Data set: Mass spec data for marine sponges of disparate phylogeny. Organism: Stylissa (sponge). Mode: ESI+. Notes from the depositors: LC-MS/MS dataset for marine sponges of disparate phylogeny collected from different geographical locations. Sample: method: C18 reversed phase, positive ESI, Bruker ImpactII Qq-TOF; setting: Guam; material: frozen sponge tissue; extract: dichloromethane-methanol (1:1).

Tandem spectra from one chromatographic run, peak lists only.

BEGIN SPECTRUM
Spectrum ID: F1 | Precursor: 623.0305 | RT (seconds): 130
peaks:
351.9595,13
393.9687,32
413.9771,17
415.9710,17
455.9870,20
475.9926,27
477.9884,27
540.0063,68
558.0160,29
623.0327,100
END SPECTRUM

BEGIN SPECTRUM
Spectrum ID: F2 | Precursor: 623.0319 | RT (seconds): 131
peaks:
331.9534,15
393.9709,28
413.9769,20
415.9749,14
455.9881,24
475.9942,24
477.9897,36
540.0072,75
558.0156,36
623.0331,100
END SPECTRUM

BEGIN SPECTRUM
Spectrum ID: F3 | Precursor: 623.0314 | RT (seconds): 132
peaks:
331.9531,16
393.9694,30
413.9760,22
415.9716,14
455.9886,24
475.9938,31
477.9907,39
540.0060,90
558.0186,28
623.0325,100
END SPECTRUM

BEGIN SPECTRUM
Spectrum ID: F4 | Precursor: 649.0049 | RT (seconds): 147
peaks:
202.0839,17
245.0897,23
296.9806,7
306.9825,6
308.9798,5
324.0088,99
325.0115,12
326.0066,100
327.0085,10
END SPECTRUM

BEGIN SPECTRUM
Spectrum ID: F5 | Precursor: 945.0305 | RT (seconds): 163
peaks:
245.0911,7
294.9808,4
296.9795,5
324.0086,100
325.0121,13
326.0067,95
327.0096,9
622.0302,10
END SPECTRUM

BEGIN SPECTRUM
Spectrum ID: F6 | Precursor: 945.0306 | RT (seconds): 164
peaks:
202.0854,3
245.0902,6
294.9819,4
296.9793,4
324.0083,100
325.0112,12
326.0060,88
327.0086,8
622.0284,8
END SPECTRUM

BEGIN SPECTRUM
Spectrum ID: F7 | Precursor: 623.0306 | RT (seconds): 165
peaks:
331.9513,14
393.9710,35
413.9760,18
415.9727,14
455.9865,27
475.9943,28
477.9898,38
540.0060,78
558.0182,32
623.0314,100
END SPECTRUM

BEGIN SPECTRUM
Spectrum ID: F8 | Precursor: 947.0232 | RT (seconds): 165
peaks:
245.0905,6
294.9822,4
296.9800,5
324.0084,100
325.0107,13
326.0067,95
327.0095,11
622.0285,9
END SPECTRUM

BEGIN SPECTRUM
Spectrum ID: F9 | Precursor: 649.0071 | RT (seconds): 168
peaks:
202.0839,15
245.0901,22
294.9817,9
296.9799,8
306.9816,5
308.9800,5
324.0083,98
325.0113,14
326.0064,100
327.0093,13
END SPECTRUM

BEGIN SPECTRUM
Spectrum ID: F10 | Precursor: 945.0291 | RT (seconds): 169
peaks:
202.0837,3
245.0899,7
294.9815,4
296.9789,5
324.0082,100
325.0116,14
326.0069,96
327.0089,8
622.0300,8
END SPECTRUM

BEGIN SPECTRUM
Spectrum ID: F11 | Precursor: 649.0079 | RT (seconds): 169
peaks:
202.0841,14
245.0900,21
294.9819,8
296.9803,9
306.9823,5
308.9796,5
324.0085,100
325.0110,14
326.0065,98
327.0090,10
END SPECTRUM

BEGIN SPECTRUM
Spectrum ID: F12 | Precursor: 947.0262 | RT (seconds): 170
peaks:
202.0839,2
245.0904,8
294.9818,6
296.9799,5
324.0084,100
325.0117,13
326.0066,99
327.0087,14
622.0288,11
END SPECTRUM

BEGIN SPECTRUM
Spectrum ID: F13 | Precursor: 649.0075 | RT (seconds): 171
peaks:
202.0842,13
245.0901,21
294.9823,6
296.9794,8
306.9818,5
308.9813,4
324.0083,100
325.0115,13
326.0067,94
327.0090,9
END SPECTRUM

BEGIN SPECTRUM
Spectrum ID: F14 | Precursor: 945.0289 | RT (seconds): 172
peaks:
245.0902,7
294.9814,5
296.9817,3
324.0086,100
325.0118,11
326.0068,95
327.0094,10
622.0281,8
END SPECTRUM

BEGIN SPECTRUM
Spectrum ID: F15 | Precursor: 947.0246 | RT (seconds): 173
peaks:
202.0836,2
245.0902,7
294.9819,5
296.9799,3
306.9828,2
324.0085,100
325.0111,12
326.0066,98
327.0089,13
622.0295,9
END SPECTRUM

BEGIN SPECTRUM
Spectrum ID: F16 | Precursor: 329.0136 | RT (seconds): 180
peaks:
133.0709,9
202.0823,17
203.0870,32
227.9660,9
239.9664,10
246.0925,14
267.9614,9
297.9827,10
326.0062,16
327.0089,100
END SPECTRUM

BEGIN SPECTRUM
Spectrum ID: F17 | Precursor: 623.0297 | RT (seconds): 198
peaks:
324.0090,19
393.9706,28
413.9768,21
415.9707,19
455.9864,24
475.9926,19
477.9890,31
540.0059,80
558.0184,23
623.0322,100
END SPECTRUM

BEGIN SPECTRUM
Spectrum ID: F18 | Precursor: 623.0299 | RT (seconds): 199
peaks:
331.9536,16
393.9691,24
413.9769,18
415.9736,16
455.9860,17
475.9930,26
477.9886,40
540.0064,73
558.0162,35
623.0314,100
END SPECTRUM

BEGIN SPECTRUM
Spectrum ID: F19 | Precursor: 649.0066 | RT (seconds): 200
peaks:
202.0845,15
245.0899,21
294.9818,6
296.9806,5
306.9819,5
308.9802,6
324.0085,100
325.0110,13
326.0065,100
327.0094,11
END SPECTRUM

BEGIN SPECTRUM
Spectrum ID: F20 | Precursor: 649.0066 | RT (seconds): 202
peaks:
202.0845,13
245.0901,22
294.9826,5
296.9805,5
306.9828,4
308.9803,5
324.0085,100
325.0113,13
326.0065,96
327.0091,10
END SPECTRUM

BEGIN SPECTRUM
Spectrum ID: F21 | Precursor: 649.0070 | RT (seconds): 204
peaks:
202.0841,14
245.0902,22
294.9820,5
296.9806,5
306.9826,4
308.9798,5
324.0085,100
325.0112,14
326.0066,94
327.0092,11
END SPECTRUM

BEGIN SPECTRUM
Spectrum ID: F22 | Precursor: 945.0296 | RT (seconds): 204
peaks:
202.0840,3
245.0898,6
306.9818,2
324.0082,100
325.0113,12
326.0068,97
327.0097,10
622.0302,5
END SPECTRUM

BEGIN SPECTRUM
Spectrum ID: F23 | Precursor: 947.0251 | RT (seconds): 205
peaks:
202.0832,4
245.0897,7
296.9799,3
306.9829,2
308.9806,3
324.0082,95
325.0105,12
326.0063,100
327.0092,14
622.0291,5
END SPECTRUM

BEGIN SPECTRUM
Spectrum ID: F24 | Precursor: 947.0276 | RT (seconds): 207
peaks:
202.0846,2
245.0900,8
306.9814,2
308.9799,2
324.0088,100
325.0116,12
326.0067,94
327.0090,13
622.0293,5
END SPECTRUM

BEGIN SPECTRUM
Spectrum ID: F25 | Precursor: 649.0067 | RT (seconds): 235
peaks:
202.0844,13
245.0900,22
294.9820,5
296.9800,6
306.9820,5
308.9802,5
324.0083,100
325.0111,13
326.0063,93
327.0092,11
END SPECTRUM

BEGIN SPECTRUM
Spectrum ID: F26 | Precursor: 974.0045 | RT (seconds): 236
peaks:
245.0894,3
324.0085,100
325.0109,12
326.0066,98
327.0094,11
647.0123,4
649.0095,10
650.0110,3
651.0092,4
END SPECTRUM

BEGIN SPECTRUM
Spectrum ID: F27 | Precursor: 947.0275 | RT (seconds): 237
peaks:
202.0844,3
245.0913,6
306.9821,3
324.0085,100
325.0110,12
326.0067,100
327.0098,13
622.0291,7
END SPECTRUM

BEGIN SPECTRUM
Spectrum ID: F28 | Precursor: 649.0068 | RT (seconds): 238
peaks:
202.0842,16
245.0900,23
294.9820,5
296.9799,6
306.9820,6
308.9799,5
324.0083,100
325.0113,12
326.0064,98
327.0089,12
END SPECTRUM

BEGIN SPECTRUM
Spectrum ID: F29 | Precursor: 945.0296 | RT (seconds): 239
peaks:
202.0845,2
245.0900,7
296.9799,2
306.9812,3
324.0084,100
325.0117,15
326.0066,94
327.0100,9
622.0305,6
END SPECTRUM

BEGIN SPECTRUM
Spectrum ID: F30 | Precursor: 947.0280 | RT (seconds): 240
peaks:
202.0853,3
245.0903,8
294.9820,2
306.9822,2
308.9795,2
324.0088,97
325.0117,13
326.0067,100
327.0097,12
622.0307,6
END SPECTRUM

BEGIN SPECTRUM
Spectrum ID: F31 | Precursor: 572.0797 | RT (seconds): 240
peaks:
202.0847,16
245.0903,18
246.0949,4
266.9579,5
296.9805,7
308.9796,5
324.0090,78
325.0111,11
326.0070,100
327.0093,14
END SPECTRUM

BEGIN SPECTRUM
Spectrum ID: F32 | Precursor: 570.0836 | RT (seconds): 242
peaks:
202.0842,22
245.0902,24
246.0956,5
266.9585,5
306.9812,5
308.9793,5
324.0086,99
325.0113,13
326.0066,100
327.0097,11
END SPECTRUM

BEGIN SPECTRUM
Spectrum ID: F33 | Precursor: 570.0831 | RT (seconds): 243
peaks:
202.0846,19
245.0899,22
264.9589,4
296.9805,5
306.9814,5
308.9792,5
324.0082,90
325.0107,12
326.0064,100
327.0094,10
END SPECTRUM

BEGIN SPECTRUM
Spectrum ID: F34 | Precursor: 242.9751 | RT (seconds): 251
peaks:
171.9386,13
173.9369,9
195.9387,10
197.9357,12
213.9488,14
215.9466,11
242.9756,100
END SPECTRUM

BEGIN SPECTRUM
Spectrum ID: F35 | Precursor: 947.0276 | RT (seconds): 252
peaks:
202.0843,3
245.0903,8
306.9810,3
324.0088,100
325.0103,14
326.0064,98
327.0090,11
622.0280,6
END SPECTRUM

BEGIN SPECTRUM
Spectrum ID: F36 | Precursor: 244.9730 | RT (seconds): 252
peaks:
133.0748,4
159.0545,4
171.9380,8
173.9369,12
195.9387,9
197.9360,15
213.9485,14
215.9468,13
242.9755,84
244.9735,100
END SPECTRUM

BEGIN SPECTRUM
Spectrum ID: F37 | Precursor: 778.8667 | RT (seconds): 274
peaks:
311.0187,3
328.8914,12
330.8891,28
332.8874,10
387.9398,42
388.9425,7
389.9374,100
390.9410,14
391.9355,39
392.9396,4
END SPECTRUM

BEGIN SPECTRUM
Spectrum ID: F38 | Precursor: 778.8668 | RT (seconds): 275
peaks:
309.0205,4
328.8916,13
330.8894,31
332.8875,11
387.9398,40
388.9429,7
389.9376,100
390.9408,12
391.9359,42
392.9389,4
END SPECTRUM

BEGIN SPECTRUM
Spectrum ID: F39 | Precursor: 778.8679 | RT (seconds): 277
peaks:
311.0190,3
328.8916,14
330.8895,31
332.8870,12
387.9399,40
388.9431,6
389.9377,100
390.9406,13
391.9358,40
392.9387,4
END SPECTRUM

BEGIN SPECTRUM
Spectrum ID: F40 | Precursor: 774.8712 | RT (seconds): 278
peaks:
308.0141,4
309.0212,5
328.8916,29
330.8894,30
332.8877,6
387.9400,93
388.9434,11
389.9383,100
390.9410,8
391.9361,19
END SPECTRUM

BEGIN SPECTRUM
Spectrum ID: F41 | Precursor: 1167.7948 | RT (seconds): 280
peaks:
330.8894,6
387.9400,47
388.9425,6
389.9377,100
390.9409,12
391.9360,45
392.9391,5
776.8724,6
778.8691,11
780.8680,6
END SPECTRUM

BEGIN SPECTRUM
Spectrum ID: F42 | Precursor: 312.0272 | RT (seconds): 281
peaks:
80.0494,13
96.0552,6
110.0708,18
122.0707,100
123.0733,7
124.0864,27
139.0975,5
141.1130,7
173.9364,5
310.0280,6
END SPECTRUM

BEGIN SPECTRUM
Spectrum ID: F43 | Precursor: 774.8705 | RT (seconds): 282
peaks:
308.0141,4
309.0212,5
328.8920,24
330.8893,29
332.8879,5
387.9400,98
388.9431,11
389.9381,100
390.9408,10
391.9360,18
END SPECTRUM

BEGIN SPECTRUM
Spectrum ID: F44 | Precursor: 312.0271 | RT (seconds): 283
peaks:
80.0490,15
96.0553,5
110.0708,17
122.0707,100
123.0734,6
124.0863,16
139.0970,4
141.1127,4
173.9358,3
310.0282,6
END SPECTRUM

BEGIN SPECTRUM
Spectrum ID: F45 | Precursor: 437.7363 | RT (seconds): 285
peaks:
70.0650,16
110.0708,10
112.0862,5
159.0913,4
162.1026,3
235.1193,3
271.1469,4
423.7401,13
424.2410,6
437.7373,100
END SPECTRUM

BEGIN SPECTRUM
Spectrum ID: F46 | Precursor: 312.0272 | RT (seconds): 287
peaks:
80.0492,11
96.0553,4
110.0709,15
122.0707,100
123.0738,7
124.0865,6
139.0971,4
173.9366,4
310.0285,7
312.0288,8
END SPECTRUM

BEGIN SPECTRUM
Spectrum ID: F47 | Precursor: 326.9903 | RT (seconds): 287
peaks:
132.0677,50
158.0471,17
202.0602,19
203.0681,94
226.9630,17
246.0740,32
281.9865,14
283.9843,15
324.9927,87
326.9908,100
END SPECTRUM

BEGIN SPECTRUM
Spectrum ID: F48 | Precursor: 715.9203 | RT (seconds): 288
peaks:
311.0191,4
328.8914,8
330.8892,25
332.8873,12
387.9399,28
388.9427,6
389.9376,100
390.9411,13
391.9357,49
392.9386,5
END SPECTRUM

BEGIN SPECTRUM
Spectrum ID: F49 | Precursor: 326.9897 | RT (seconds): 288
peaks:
132.0676,54
158.0469,22
202.0599,17
203.0682,100
226.9632,13
246.0740,28
281.9863,14
283.9846,14
324.9924,76
326.9906,84
END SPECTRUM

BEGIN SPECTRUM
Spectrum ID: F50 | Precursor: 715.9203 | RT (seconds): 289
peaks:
311.0194,4
328.8919,7
330.8893,26
332.8875,11
387.9400,28
388.9438,5
389.9377,100
390.9409,13
391.9359,49
392.9387,5
END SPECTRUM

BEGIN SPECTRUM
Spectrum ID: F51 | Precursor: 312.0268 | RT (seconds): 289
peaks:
80.0492,14
96.0555,4
110.0710,15
122.0708,100
123.0737,7
124.0865,7
139.0975,5
173.9370,3
310.0291,7
312.0289,8
END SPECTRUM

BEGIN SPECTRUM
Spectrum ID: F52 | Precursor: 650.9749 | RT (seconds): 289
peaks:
203.0682,30
245.0664,4
246.0740,17
281.9863,8
283.9848,7
307.9660,4
324.9925,100
325.9963,13
326.9905,99
327.9933,11
END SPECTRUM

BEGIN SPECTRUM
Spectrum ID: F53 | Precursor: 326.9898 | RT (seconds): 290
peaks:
132.0676,56
158.0469,21
202.0600,17
203.0682,100
226.9632,13
246.0741,28
281.9864,13
283.9849,13
324.9924,81
326.9904,89
END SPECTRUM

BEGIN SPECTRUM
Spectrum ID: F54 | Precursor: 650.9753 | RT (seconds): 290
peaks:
203.0682,29
245.0665,4
246.0740,18
281.9864,7
283.9847,8
307.9662,3
324.9924,100
325.9962,13
326.9906,97
327.9934,11
END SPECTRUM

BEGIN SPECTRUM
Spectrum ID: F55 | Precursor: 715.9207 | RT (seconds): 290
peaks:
328.8918,6
330.8891,22
332.8875,9
372.9110,4
387.9396,28
388.9426,5
389.9375,100
390.9403,13
391.9357,48
392.9387,5
END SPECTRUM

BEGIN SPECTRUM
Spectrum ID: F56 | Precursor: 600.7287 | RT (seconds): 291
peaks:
70.0651,6
320.6816,5
328.8915,4
387.9387,17
389.9377,8
423.7404,15
424.2414,8
437.7372,100
438.2388,53
438.7407,15
END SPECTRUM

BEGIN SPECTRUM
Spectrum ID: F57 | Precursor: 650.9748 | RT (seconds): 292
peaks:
203.0681,29
245.0663,3
246.0739,18
281.9864,7
283.9848,7
307.9663,3
324.9922,100
325.9957,13
326.9903,97
327.9935,11
END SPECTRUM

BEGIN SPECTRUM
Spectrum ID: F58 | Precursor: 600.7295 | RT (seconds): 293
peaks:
70.0651,6
326.9906,6
385.9249,5
387.9392,23
389.9371,9
423.7401,15
424.2404,6
437.7377,100
438.2391,52
438.7403,14
END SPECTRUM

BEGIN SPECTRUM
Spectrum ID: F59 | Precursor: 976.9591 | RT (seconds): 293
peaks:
203.0685,3
246.0739,5
281.9860,3
324.9925,93
325.9966,13
326.9904,100
327.9935,12
648.9802,3
650.9775,8
652.9761,4
END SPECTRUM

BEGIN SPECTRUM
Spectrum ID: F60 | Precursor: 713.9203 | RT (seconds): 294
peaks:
307.9984,7
328.8914,13
330.8890,23
332.8882,7
385.9244,15
387.9309,44
388.9333,6
389.9370,100
390.9394,11
391.9358,31
END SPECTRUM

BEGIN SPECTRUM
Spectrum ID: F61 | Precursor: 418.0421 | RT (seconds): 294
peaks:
150.0780,15
163.0856,7
186.0994,31
199.0712,6
209.0916,13
230.0894,24
245.1127,100
246.1163,13
416.0450,66
418.0436,75
END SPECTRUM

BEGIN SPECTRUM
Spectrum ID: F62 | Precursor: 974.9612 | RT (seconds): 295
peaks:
203.0690,3
246.0744,5
324.0089,4
324.9927,100
325.9977,13
326.9906,86
327.9936,10
648.9797,3
650.9775,7
652.9766,3
END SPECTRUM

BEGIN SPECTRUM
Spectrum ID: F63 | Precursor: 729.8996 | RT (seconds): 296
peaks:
244.0824,7
279.9950,13
281.9930,14
323.0008,17
324.9989,21
401.9193,29
402.9222,6
403.9174,100
404.9202,12
405.9155,47
END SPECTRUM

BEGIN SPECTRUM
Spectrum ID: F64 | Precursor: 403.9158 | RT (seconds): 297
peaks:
201.0766,52
227.0559,28
244.0826,11
279.9947,28
281.9930,29
295.9735,11
323.0009,27
324.9990,26
401.9194,44
403.9176,100
END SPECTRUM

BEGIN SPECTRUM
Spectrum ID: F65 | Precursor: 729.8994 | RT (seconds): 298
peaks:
244.0831,6
279.9954,12
281.9930,15
323.0010,18
324.9991,22
401.9198,30
402.9224,5
403.9176,100
404.9209,13
405.9159,47
END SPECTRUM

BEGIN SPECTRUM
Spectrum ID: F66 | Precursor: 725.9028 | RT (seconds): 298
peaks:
244.0829,7
279.9951,19
281.9931,10
323.0012,30
324.9989,14
401.9195,81
402.9227,10
403.9174,100
404.9204,10
405.9159,16
END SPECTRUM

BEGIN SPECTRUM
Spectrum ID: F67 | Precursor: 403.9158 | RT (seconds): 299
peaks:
201.0766,49
227.0561,25
244.0827,10
279.9950,26
281.9933,26
295.9736,9
323.0015,26
324.9995,25
401.9202,42
403.9182,100
END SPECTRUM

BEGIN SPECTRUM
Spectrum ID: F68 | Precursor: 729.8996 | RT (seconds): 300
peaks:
244.0827,7
279.9955,12
281.9934,15
323.0011,19
324.9991,22
344.0241,7
401.9198,29
403.9177,100
404.9207,13
405.9158,50
END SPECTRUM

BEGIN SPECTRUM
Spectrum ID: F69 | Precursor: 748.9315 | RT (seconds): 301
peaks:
155.0812,5
173.0914,32
344.0239,88
345.0267,12
346.0219,100
347.0251,13
360.0191,3
362.0174,2
END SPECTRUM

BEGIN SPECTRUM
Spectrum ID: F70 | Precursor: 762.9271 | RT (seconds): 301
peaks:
171.0757,5
189.0865,35
190.0895,4
344.0233,5
346.0219,3
360.0188,100
361.0215,12
362.0170,77
363.0200,9
END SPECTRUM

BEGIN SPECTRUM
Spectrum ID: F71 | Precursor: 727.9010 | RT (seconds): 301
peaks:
244.0822,7
279.9951,15
281.9935,10
323.0006,23
324.9989,16
401.9194,50
402.9220,8
403.9174,100
404.9199,11
405.9159,28
END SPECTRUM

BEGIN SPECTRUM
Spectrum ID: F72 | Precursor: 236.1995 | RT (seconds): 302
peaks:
208.1865,3
236.2000,100
END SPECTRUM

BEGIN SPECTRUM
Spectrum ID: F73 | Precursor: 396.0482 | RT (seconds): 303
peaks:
71.0491,16
251.8468,8
332.9973,6
334.9959,5
344.9974,15
346.9968,18
362.0245,15
364.0218,15
394.0505,82
396.0489,100
END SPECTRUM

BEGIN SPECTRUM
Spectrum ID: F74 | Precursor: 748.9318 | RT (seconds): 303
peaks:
155.0808,6
173.0914,35
174.0953,3
189.0863,4
344.0237,83
345.0267,12
346.0219,100
347.0255,13
360.0191,8
362.0172,6
END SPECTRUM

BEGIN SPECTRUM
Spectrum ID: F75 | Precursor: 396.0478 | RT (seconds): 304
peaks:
71.0490,18
251.8474,10
253.8458,7
334.9960,8
344.9982,16
346.9968,14
362.0244,15
364.0222,15
394.0509,85
396.0490,100
END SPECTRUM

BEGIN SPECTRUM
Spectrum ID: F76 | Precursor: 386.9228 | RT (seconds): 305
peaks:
122.0705,12
228.0878,14
249.9728,24
251.9712,9
278.9866,18
308.0110,10
309.0208,12
328.8915,81
330.8898,100
386.9237,13
END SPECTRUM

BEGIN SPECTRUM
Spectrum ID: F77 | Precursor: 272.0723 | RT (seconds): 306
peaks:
94.0285,100
96.0553,11
122.0709,27
136.0860,7
139.0972,8
148.0866,16
160.0860,7
171.9386,29
173.9362,31
231.1345,9
END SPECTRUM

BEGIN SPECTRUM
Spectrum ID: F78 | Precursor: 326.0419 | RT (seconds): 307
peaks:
80.0494,4
94.0648,31
124.0863,9
136.0862,100
137.0894,8
153.1128,9
203.0680,4
324.0093,4
324.0448,17
326.0429,19
END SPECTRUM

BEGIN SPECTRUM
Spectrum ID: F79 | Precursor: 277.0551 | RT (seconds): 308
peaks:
94.0284,62
120.0549,26
150.0766,16
162.0764,18
171.9385,60
173.9366,57
183.0764,100
188.9656,20
190.9625,20
246.0983,13
END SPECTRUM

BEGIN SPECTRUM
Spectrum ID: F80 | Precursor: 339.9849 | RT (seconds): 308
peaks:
109.0754,15
127.0859,23
140.0268,13
152.0809,9
153.0759,9
169.0536,91
171.9386,18
173.0914,100
173.9366,32
339.9856,33
END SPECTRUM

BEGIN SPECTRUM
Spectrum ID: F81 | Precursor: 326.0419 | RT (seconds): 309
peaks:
80.0494,4
94.0649,30
95.0688,2
111.0916,3
124.0865,9
136.0864,100
137.0895,8
153.1130,9
324.0451,17
326.0430,20
END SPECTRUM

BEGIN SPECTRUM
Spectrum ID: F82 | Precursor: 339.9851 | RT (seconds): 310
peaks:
109.0756,10
127.0865,14
140.0274,13
141.0473,11
169.0538,100
171.9395,14
173.0913,62
173.9366,38
251.8474,9
339.9858,34
END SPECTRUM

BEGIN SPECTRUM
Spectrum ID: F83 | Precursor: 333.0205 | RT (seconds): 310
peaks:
141.0470,6
143.9436,9
146.0709,8
171.9386,100
173.9366,41
249.8503,9
251.8473,15
253.8455,8
276.0867,4
277.0945,7
END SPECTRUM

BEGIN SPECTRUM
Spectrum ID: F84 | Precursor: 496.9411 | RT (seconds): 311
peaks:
84.0554,57
109.0630,29
110.0708,29
121.0627,18
122.0707,42
138.0657,21
217.0747,46
229.0748,63
494.9438,40
496.9423,100
END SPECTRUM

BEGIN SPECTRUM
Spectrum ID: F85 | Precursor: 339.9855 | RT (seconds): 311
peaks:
109.0758,8
127.0862,12
140.0278,13
169.0536,100
171.9388,12
173.0916,43
173.9364,40
195.0330,8
251.8471,11
339.9850,33
END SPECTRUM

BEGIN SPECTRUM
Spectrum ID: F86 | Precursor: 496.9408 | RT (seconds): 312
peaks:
84.0556,65
109.0633,34
110.0711,35
122.0708,56
138.0658,27
200.0485,23
217.0749,55
229.0750,69
494.9446,42
496.9426,100
END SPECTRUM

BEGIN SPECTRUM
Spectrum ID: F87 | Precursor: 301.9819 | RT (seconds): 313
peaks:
127.0319,15
141.0482,12
177.0639,19
196.8417,10
221.8542,9
223.8523,17
249.8497,54
251.8474,100
253.8452,50
291.1018,17
END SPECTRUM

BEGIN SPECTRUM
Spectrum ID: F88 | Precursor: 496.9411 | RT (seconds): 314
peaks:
84.0555,62
109.0630,32
110.0709,39
122.0708,61
138.0657,28
200.0488,23
217.0750,53
229.0749,73
494.9443,39
496.9424,100
END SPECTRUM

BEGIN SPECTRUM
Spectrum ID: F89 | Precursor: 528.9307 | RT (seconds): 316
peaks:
135.0659,13
201.0322,9
243.0542,100
244.0565,9
260.0807,19
508.9237,9
510.9220,19
512.9198,9
526.9344,10
528.9328,19
END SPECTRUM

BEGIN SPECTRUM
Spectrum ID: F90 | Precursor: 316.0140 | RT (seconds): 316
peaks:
120.0549,54
121.0625,50
122.0699,12
137.0817,54
141.0476,50
182.0829,100
200.1213,25
244.1110,14
249.8488,13
251.8479,25
END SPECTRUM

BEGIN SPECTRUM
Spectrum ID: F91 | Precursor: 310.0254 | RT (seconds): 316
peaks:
80.0495,14
94.0285,90
122.0708,100
175.0750,27
229.1191,16
249.8488,23
251.8471,43
253.8450,20
275.1722,30
310.0293,16
END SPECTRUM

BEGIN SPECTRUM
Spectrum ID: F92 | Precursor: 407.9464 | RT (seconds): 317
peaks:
80.0494,9
110.0709,15
122.0707,100
136.0502,8
139.0975,10
140.0450,11
387.9397,10
389.9382,24
391.9362,12
405.9162,7
END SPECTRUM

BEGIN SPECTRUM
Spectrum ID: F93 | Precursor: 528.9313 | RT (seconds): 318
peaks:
134.0582,8
135.0656,13
201.0324,11
243.0537,100
244.0570,9
260.0806,19
510.9212,21
512.9194,11
526.9402,11
528.9330,24
END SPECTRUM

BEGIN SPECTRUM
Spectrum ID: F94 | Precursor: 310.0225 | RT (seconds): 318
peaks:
94.0285,100
122.0707,48
146.0709,10
175.0749,14
187.0968,10
229.1192,22
249.8490,37
251.8471,71
253.8454,25
275.1722,26
END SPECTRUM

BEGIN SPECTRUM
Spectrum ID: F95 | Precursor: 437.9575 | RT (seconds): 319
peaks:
110.0708,60
112.0502,65
126.0656,64
138.0656,100
292.8740,25
324.0076,23
326.0068,24
403.9280,28
405.9319,65
407.9314,30
END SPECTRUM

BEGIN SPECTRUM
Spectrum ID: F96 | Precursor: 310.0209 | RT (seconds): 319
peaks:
94.0285,93
122.0709,41
146.0712,10
187.0970,11
223.8526,13
229.1189,25
249.8494,49
251.8472,100
253.8454,38
275.1720,26
END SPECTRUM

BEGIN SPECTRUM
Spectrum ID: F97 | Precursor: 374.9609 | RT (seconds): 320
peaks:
122.0709,38
143.0810,16
203.1021,100
249.8495,33
251.8474,68
253.8453,33
310.0292,13
312.0274,15
342.0552,16
344.0538,15
END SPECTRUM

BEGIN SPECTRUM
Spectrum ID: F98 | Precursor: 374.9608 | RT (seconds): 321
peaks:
122.0707,39
143.0812,17
203.1019,100
249.8492,41
251.8471,94
253.8451,48
310.0297,13
312.0279,13
342.0539,15
344.0543,14
END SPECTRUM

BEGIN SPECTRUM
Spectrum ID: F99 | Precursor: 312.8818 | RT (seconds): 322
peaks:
94.0284,100
95.0314,11
122.0704,9
187.0965,9
199.0971,11
229.1183,20
251.8467,22
253.8448,25
310.8840,18
312.8820,9
END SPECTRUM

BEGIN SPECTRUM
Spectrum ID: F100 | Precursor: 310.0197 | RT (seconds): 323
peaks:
94.0283,100
95.0315,6
146.0704,7
187.0971,10
199.0967,14
229.1186,25
241.1187,10
249.8489,8
251.8468,16
253.8448,7
END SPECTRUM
